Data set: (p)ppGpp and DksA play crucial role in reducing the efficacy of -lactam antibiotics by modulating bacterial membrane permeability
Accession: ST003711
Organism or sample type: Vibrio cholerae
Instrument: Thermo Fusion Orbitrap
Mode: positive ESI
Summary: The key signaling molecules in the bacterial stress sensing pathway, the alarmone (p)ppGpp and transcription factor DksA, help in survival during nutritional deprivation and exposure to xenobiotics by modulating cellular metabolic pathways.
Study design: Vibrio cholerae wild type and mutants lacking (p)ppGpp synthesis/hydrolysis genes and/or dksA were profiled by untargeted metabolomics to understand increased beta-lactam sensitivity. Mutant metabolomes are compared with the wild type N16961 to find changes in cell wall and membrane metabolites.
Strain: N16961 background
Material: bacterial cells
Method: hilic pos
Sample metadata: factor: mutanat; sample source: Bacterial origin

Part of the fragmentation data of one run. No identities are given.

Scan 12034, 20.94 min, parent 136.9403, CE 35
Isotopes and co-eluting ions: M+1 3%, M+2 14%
81.070 999
82.030 480
82.103 555
123.048 420
133.035 446

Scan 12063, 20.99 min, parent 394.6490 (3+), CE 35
61.520 61
69.145 63
94.930 73
112.447 67
112.896 999
114.894 310
147.822 62
173.546 260
245.115 67
361.685 62
377.264 260
413.109 68
448.332 71
655.622 71
665.680 62
712.532 67
761.814 63
909.368 67

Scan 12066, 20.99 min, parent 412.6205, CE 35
96.018 88
112.896 999
114.894 577
149.977 137
149.984 132
150.000 103
150.007 101
150.014 131
176.875 307
223.093 102
262.758 105

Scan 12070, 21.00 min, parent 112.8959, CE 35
65.921 171
70.065 162
78.952 192
112.896 999

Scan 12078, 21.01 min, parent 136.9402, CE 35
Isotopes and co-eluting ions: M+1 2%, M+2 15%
81.070 999
92.118 501

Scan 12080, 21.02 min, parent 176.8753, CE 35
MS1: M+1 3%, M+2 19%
50.166 230
50.673 203
53.548 221
60.535 229
68.698 246
93.422 272
97.371 212
99.778 238
100.666 242
152.698 234
164.055 227
176.876 999

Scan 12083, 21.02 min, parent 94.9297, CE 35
53.998 999
59.397 322
60.205 302
70.512 327
71.711 281
77.749 318
86.973 282

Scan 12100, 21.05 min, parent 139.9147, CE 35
52.555 609
54.583 558
55.142 602
67.629 666
69.034 999
88.219 746
91.553 580

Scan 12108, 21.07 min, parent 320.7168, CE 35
92.116 58
94.930 79
112.896 999
114.893 288
147.905 51
274.998 56

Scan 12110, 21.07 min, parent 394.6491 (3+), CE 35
94.930 72
95.926 64
112.896 999
114.893 300
122.736 62
152.182 65
173.548 230
181.892 63
240.211 65
246.785 63
305.672 64
353.396 68
377.263 243
378.267 73
473.351 62
574.055 65
600.245 63
947.671 70

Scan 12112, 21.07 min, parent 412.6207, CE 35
112.896 999
114.894 686
116.950 98
176.876 192
191.769 134
327.073 101

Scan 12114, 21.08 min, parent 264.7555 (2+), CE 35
50.363 82
53.140 90
53.142 108
55.225 92
112.853 85
112.896 896
114.894 999
116.891 160
122.367 80
141.644 86
147.683 97
173.535 366
294.200 88
350.697 96
360.094 102

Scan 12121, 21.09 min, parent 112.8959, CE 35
52.926 186
69.964 217
112.896 999

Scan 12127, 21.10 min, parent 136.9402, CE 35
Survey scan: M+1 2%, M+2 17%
66.953 651
81.070 999
123.123 599
123.844 624

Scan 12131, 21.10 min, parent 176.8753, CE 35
60.985 293
64.023 280
66.996 272
174.093 372
176.876 999

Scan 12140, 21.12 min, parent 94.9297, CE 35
51.024 371
53.998 999
54.034 460
78.997 376
85.996 397
91.974 335
94.930 444

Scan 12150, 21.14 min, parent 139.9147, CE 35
67.711 522
68.694 566
69.034 999
84.872 551
97.708 573

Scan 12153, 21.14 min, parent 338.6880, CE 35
112.896 849
114.893 999
176.876 173
178.835 71
215.232 68
216.783 69
275.275 93

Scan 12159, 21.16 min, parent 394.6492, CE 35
56.064 70
82.112 73
112.896 999
114.894 272
177.176 77
364.796 93
367.214 78
377.264 103

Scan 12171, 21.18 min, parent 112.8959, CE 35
57.087 234
70.065 238
112.896 999

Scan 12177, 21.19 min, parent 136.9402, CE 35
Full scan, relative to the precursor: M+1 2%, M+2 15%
57.038 340
81.070 999

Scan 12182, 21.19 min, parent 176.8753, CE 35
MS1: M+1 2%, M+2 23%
66.780 237
77.160 284
123.450 249
125.260 241
173.535 758
176.876 999

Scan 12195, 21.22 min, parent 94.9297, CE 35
53.998 999
54.034 318
55.032 257
74.900 299
85.990 276
94.930 429

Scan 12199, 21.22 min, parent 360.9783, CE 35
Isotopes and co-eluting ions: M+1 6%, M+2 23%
59.991 89
69.903 70
88.022 401
94.930 200
112.896 999
116.053 807
298.363 93
314.151 97
360.979 414

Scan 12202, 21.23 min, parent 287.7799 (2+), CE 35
62.571 64
72.737 68
73.512 67
79.009 65
84.947 67
90.843 73
92.186 66
94.999 69
112.896 999
121.644 79
139.915 99
149.975 79
149.991 113
149.998 106
150.217 73
179.270 74

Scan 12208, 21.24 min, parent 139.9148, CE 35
60.087 971
84.975 803
114.897 999
118.999 814
121.836 802

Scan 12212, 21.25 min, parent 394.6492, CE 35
112.896 999
114.893 273
227.874 74
227.907 74
234.135 81
247.009 86
324.969 77
377.264 211

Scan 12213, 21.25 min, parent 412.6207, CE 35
65.013 95
112.896 999
114.893 393
176.876 172
262.759 144
348.029 82

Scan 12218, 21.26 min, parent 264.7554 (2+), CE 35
59.843 92
61.189 78
85.211 76
92.095 90
110.985 68
112.822 78
112.896 630
114.893 999
116.891 153
122.290 86
160.154 88
171.263 76
173.534 82
276.368 83
401.417 85

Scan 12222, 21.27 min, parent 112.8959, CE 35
50.021 213
68.979 216
106.143 222
112.896 999

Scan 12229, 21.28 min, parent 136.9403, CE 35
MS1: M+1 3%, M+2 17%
58.987 729
66.054 701
73.023 809
81.070 982
95.086 999
104.119 693

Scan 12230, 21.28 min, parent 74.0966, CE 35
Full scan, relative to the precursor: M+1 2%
57.714 46
74.097 999

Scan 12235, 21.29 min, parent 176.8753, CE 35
56.016 204
69.883 197
94.077 189
176.876 999

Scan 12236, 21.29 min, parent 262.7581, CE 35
56.045 47
59.049 153
112.896 999
114.893 540
121.057 53
149.980 74
149.995 82
220.904 59
226.855 50

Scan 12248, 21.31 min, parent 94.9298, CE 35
53.998 999
71.470 371
94.930 601

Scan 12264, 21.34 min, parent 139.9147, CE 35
69.034 942
114.115 617
137.966 999

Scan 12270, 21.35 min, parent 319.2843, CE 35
54.942 97
59.049 164
62.001 108
94.930 198
97.960 98
112.896 999
126.859 108
149.977 145
149.984 173
149.999 115
170.092 101
239.846 107

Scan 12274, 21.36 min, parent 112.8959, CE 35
58.902 210
66.055 221
80.066 226
91.965 244
112.896 999

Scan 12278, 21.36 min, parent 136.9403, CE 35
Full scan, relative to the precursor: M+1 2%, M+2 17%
81.070 999
95.079 399

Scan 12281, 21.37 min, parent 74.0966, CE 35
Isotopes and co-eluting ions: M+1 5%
73.810 32
74.060 38
74.097 999

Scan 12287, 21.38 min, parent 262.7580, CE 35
59.049 115
112.896 999
114.893 518
149.971 53
149.993 63

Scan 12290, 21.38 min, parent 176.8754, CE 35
53.927 292
54.040 308
101.084 329
134.031 329
136.966 322
176.876 999

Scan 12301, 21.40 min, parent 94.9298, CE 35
53.998 999
75.953 311
94.930 536

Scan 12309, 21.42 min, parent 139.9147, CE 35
50.029 699
69.034 999
90.080 863
120.045 882
122.083 738

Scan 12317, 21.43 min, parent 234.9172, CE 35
50.060 266
67.907 298
86.067 252
101.060 999
104.966 316
132.894 371
136.940 851

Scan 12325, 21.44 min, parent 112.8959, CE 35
59.894 184
75.011 186
112.896 999

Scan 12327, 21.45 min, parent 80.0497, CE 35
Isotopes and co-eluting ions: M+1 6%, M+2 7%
53.039 86
80.050 999

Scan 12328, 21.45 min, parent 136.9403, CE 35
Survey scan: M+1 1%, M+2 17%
81.070 931
90.084 987
109.124 865
131.912 999

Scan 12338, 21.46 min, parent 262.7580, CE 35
59.049 95
71.086 50
112.896 999
114.894 442
149.962 41
149.976 47
149.999 41
150.006 45

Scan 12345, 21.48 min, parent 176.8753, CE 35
66.997 368
71.073 321
86.098 394
105.971 440
118.139 382
176.876 999

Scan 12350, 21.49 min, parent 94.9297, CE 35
53.998 999
78.050 394
94.930 692

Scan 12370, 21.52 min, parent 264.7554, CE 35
80.917 78
94.019 72
107.071 77
112.896 452
114.893 999
116.891 92
189.783 82
235.273 76

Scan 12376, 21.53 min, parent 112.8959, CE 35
81.950 193
112.896 999

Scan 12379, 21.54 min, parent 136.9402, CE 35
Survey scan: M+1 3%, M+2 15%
81.070 999
101.015 730
119.912 706

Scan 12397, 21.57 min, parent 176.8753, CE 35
139.050 429
166.067 455
176.876 999

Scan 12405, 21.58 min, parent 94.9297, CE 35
53.998 999
55.421 296
56.820 262

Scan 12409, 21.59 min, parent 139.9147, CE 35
53.762 718
53.813 691
57.309 693
57.630 679
68.238 717
69.034 999
82.402 669
84.010 699
91.390 771
97.899 694
100.180 768

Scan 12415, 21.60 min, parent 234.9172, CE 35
59.049 479
59.071 303
95.965 258
101.060 999
136.941 753
147.001 307

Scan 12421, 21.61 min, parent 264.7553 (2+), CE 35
53.529 84
59.279 86
60.807 85
80.296 101
107.071 110
108.626 96
112.896 771
114.894 999
128.825 101
364.899 97
374.077 92
377.121 90
379.564 100

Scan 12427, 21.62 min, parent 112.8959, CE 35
57.052 183
80.045 217
112.896 999

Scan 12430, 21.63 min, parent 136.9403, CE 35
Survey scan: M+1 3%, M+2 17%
70.971 654
81.070 999
91.910 701
123.120 628

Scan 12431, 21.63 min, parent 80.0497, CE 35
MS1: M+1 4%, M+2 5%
53.039 84
80.050 999

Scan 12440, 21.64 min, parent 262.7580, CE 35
57.070 46
59.049 130
75.998 40
112.896 999
114.894 488
149.974 64
149.981 71
149.996 56
150.011 46
226.279 45
238.749 42

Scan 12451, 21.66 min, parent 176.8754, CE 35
73.018 275
75.979 305
157.080 271
176.876 999

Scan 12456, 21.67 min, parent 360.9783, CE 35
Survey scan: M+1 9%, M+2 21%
59.991 129
67.096 110
88.022 536
95.858 101
112.896 999
116.053 949
127.971 96
231.972 209
269.114 102
325.120 110
327.852 101
360.979 570

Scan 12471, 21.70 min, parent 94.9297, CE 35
52.412 186
53.998 999
54.034 291
61.596 200
65.518 194
79.242 201
80.784 199
81.273 201

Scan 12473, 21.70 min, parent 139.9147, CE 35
69.034 999
72.967 339
86.898 308
106.014 367

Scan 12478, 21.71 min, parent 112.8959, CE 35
59.254 150
71.800 182
74.420 159
76.216 157
89.303 156
98.162 151
99.545 144
107.326 197
112.896 999

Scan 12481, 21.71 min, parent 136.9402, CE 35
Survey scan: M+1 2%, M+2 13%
74.106 608
81.070 999

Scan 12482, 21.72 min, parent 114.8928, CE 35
55.054 420
69.070 802
79.055 999
96.081 579
114.893 242

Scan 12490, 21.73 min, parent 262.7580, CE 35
56.995 43
59.049 60
112.896 999
114.894 506

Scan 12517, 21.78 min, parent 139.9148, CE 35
69.034 999
86.050 533
116.099 551
128.882 476

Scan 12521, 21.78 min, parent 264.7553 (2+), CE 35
61.251 75
70.656 77
112.896 733
114.893 999
116.891 118
125.983 80
130.579 77
147.799 82

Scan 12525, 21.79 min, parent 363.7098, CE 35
71.092 128
73.076 119
112.896 999
114.893 469
149.995 206
150.003 161
150.010 134
154.908 149
187.190 138
203.077 138
